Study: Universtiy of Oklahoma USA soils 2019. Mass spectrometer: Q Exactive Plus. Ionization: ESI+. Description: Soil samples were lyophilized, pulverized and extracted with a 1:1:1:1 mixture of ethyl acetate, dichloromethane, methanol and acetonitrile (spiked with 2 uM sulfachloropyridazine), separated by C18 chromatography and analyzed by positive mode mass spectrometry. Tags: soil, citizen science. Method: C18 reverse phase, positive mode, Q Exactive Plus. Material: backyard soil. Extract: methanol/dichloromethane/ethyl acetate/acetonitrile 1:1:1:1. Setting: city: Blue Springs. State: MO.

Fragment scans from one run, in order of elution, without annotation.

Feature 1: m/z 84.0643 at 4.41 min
strong (>30%): 56.0502
weak (<5%): 67.0549

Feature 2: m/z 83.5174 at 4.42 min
strong (>30%): 56.0501 55.0550
medium (5-30%): 70.1998 51.7169 74.3128 71.5012

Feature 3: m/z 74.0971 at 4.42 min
strong (>30%): 74.0969 56.0502
medium (5-30%): 57.0342
weak (<5%): 57.0706

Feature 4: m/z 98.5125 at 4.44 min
strong (>30%): 56.9655

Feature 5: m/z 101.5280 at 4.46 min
strong (>30%): 56.9655 79.0183
medium (5-30%): 70.0131 88.0235
weak (<5%): 61.0078 59.0610 97.9916

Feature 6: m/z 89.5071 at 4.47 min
strong (>30%): 72.0813
medium (5-30%): 61.0291
weak (<5%): 72.0450 70.0657

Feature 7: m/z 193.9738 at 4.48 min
strong (>30%): 135.0439
medium (5-30%): 58.0658 107.0493
weak (<5%): 176.0700 59.0736 170.9577 56.9655 152.9469

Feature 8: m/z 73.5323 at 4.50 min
strong (>30%): 56.0502 57.0342 70.4779
medium (5-30%): 63.7371

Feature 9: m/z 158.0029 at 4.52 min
strong (>30%): 125.0026 97.0079 106.9922
medium (5-30%): 78.9976 130.0079 148.0183 120.0236 56.9656
weak (<5%): 112.1123 86.0970 158.0027 112.0760 60.9872 70.0657 102.0134 115.0466 56.0503 74.0243 57.0706 113.0599 95.0863 84.9604 102.0913 95.0496

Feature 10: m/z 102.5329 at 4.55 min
strong (>30%): 56.9655 79.0184
medium (5-30%): 88.0234 70.0131

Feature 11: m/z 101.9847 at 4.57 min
strong (>30%): 56.9655 79.0184
medium (5-30%): 88.0235 70.0132

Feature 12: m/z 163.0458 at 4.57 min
strong (>30%): 140.0297 163.0457
medium (5-30%): 139.9820 116.9663 105.0338 122.0192 80.9455 138.0343
weak (<5%): 84.9600 98.9562 107.0860 117.0697 76.9287

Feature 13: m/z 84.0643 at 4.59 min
strong (>30%): 56.0502
weak (<5%): 69.0579 67.0548

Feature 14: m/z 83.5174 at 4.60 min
strong (>30%): 56.0502 70.9334
medium (5-30%): 70.9369

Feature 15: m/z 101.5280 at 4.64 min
strong (>30%): 56.9654 79.0183
medium (5-30%): 70.0131 88.0235
weak (<5%): 61.0078 59.0610 97.9916 74.9758

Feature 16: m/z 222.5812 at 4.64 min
strong (>30%): 176.9804 199.9964 56.9655
medium (5-30%): 202.0386 188.0229 103.0069 54.0345 184.0280 194.9911 121.0173 163.0177 170.0121 181.9859 84.9964 158.9698 171.9916 182.0116 107.9758 200.0225 97.9916 125.9862
weak (<5%): 140.0017 158.0121 174.9847 181.0284 206.0334 100.0234 211.0388 70.9810 143.9965 220.0494 195.0077 145.0338 207.0439 109.9914 179.0124

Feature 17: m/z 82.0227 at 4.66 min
strong (>30%): 56.9655
medium (5-30%): 69.9772 69.9731
weak (<5%): 79.0185 50.9433

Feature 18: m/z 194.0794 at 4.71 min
strong (>30%): 135.0440
medium (5-30%): 58.0658 107.0494
weak (<5%): 100.0245 176.0703 115.0506 170.9575 152.9469 112.0243 56.9656 82.0144

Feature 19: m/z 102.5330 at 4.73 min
strong (>30%): 56.9655 79.0184
medium (5-30%): 88.0236 70.0132
weak (<5%): 97.0290 97.1159

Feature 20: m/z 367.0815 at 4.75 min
strong (>30%): 84.9601 367.0807
medium (5-30%): 191.0127 56.9655 209.0229 202.0383 102.9705 228.0180 103.0069 263.0322 210.0075 121.0171 188.0227 184.0281
weak (<5%): 158.0119 253.0485 235.0382 125.9861 163.0176 70.9809 140.0017 281.0438 343.8797 275.8906 295.0591 84.9964 242.0338 260.0430 220.0502 190.0025 315.8853 171.9909 259.8958 143.9964 173.0010 251.0328

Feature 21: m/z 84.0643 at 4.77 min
strong (>30%): 56.0502

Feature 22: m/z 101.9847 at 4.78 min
strong (>30%): 56.9655 79.0184
medium (5-30%): 88.0236 70.0132

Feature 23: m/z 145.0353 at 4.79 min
strong (>30%): 122.0192
medium (5-30%): 145.0351 97.0079 78.9975 121.9661 60.9871
weak (<5%): 104.0088 84.9602 62.9298 120.0237 99.0036

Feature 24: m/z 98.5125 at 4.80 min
strong (>30%): 56.9655
weak (<5%): 70.0657

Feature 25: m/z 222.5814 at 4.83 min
strong (>30%): 176.9805 199.9964
medium (5-30%): 56.9655 194.9913 202.0386 188.0229 103.0069 181.9857 158.9697 54.0346 184.0279
weak (<5%): 174.9849 121.0173 163.0177 170.0125 84.9965 171.9918 97.9916 107.9756 125.9863 182.0112 140.0017 158.0127 206.0339 181.0278 211.0390 220.0502 140.9583 70.9810 207.0445 100.0237 143.9970 157.0571 179.0130

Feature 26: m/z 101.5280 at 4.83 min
strong (>30%): 56.9655 79.0183
medium (5-30%): 70.0131 88.0235
weak (<5%): 59.0610 61.0078 97.9916

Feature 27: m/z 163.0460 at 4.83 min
strong (>30%): 140.0297 163.0457
medium (5-30%): 139.9821 116.9662 138.0340 80.9456 122.0191
weak (<5%): 105.0341 84.9600 56.9655 98.9559 76.9286

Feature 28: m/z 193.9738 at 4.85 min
strong (>30%): 135.0440
medium (5-30%): 58.0658 107.0494
weak (<5%): 176.0708 170.9576 59.0737

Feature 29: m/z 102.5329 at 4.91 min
strong (>30%): 56.9655 79.0184
medium (5-30%): 88.0236 70.0131

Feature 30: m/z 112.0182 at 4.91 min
strong (>30%): 89.0024 77.0133 98.0077 56.9655
medium (5-30%): 68.0080 61.0403 86.0184 84.0811
